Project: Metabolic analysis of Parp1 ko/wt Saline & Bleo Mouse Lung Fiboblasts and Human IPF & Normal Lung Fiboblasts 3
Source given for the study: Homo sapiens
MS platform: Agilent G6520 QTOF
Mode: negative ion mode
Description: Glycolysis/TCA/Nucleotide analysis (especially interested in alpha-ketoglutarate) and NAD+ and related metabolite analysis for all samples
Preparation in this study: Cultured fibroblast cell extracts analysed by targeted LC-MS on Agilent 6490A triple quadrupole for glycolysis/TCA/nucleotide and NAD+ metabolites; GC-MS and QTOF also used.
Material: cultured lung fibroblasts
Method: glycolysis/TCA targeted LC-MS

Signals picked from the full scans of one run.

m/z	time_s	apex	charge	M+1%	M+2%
431.032	109	1.9e3	-	-	-
573.107	110	1.4e4	1	43	27
572.110	110	1.0e4	-	-	-
497.090	110	9.0e3	1	45	56
373.049	110	7.7e3	1	35	26
300.038	110	3.3e3	-	-	-
359.058	110	3.1e3	1	36	26
243.057	110	2.2e3	-	-	-
448.065	110	1.8e3	-	-	-
301.032	110	1.7e3	-	-	-
433.068	110	1.7e3	-	-	-
424.068	110	1.4e3	-	-	-
239.059	111	4.5e5	1	21	12
165.040	111	3.8e5	1	14	7
313.077	111	3.4e5	1	29	17
223.028	111	2.9e5	1	21	12
149.009	111	6.7e4	1	15	9
297.046	111	6.6e4	1	28	22
91.022	111	6.1e4	1	8	-
371.064	111	8.6e3	1	40	-
317.074	111	4.3e3	1	22	-
864.573	111	4.3e3	1	51	-
423.071	111	2.7e3	-	-	-
227.024	111	1.7e3	-	-	-
445.083	111	1.5e3	1	48	-
221.048	112	2.1e3	-	-	-
243.054	112	2.0e3	-	-	-
838.557	112	1.5e3	1	56	-
840.568	113	7.8e3	1	50	50
941.203	113	7.0e3	-	-	-
868.600	113	3.1e3	1	60	-
445.185	113	2.2e3	-	-	-
425.069	113	1.5e3	1	35	-
389.287	113	1.3e3	-	-	-
816.565	114	9.4e3	1	50	-
767.519	114	5.4e3	-	-	-
866.583	114	3.1e3	1	42	-
788.542	114	2.3e3	1	53	-
1019.217	114	1.5e3	-	-	-
284.268	114	1.3e3	-	-	-
790.558	115	2.5e4	1	47	62
768.522	115	7.6e3	-	-	-
844.584	115	2.8e3	-	-	-
1015.222	115	2.2e3	-	-	-
227.022	115	1.5e3	-	-	-
818.583	116	9.5e3	1	53	27
764.539	116	5.8e3	1	51	-
582.374	116	5.0e3	1	31	-
479.219	116	1.9e3	-	-	-
554.343	117	9.3e3	1	29	-
794.548	117	6.5e3	1	42	32
558.330	117	3.8e3	1	36	-
740.499	117	2.4e3	-	-	-
761.580	117	2.3e3	-	-	-
580.354	117	2.0e3	-	-	-
578.330	117	1.3e3	-	-	-
530.299	118	6.5e3	1	30	38
769.525	118	3.3e3	-	-	-
556.322	118	2.7e3	1	32	-
193.053	119	2.2e3	-	-	-
261.060	119	1.4e3	-	-	-
176.044	120	1.9e3	-	-	-
1062.016	120	1.4e3	-	-	-
249.036	126	1.7e3	-	-	-
682.584	128	1.3e3	-	-	-
857.974	145	3.1e3	-	-	-
996.011	146	1.9e5	1	21	4
120.038	146	1.8e4	-	-	-
727.992	146	1.7e4	1	14	2
966.996	146	1.6e4	1	20	5
982.995	146	1.5e4	-	-	-
940.000	146	1.5e4	1	21	-
827.986	146	5.6e3	1	13	-
581.956	146	3.9e3	-	-	-
261.060	146	3.9e3	-	-	-
715.972	146	2.7e3	-	-	-
693.969	146	1.9e3	-	-	-
151.051	146	1.8e3	-	-	-
1046.006	146	1.6e3	-	-	-
955.971	147	3.4e5	1	19	32
150.933	147	1.5e3	-	-	-
227.201	147	1.3e3	-	-	-
855.976	148	1.0e4	-	-	-
123.044	148	9.2e3	1	11	-
755.983	148	2.6e3	-	-	-
235.181	149	2.3e3	-	-	-
121.031	150	5.4e3	-	-	-
233.155	150	1.6e3	-	-	-
554.344	152	3.1e4	1	29	-
790.554	152	2.2e4	1	46	-
582.376	152	1.4e4	1	32	13
818.589	152	9.2e3	1	47	26
558.330	152	7.6e3	1	29	36
556.326	152	6.3e3	1	31	-
229.086	152	6.0e3	1	13	-
816.571	152	5.4e3	1	53	-
580.356	152	4.2e3	1	34	-
480.308	152	3.8e3	1	22	-
578.339	152	3.7e3	1	38	-
840.571	152	3.4e3	1	47	-
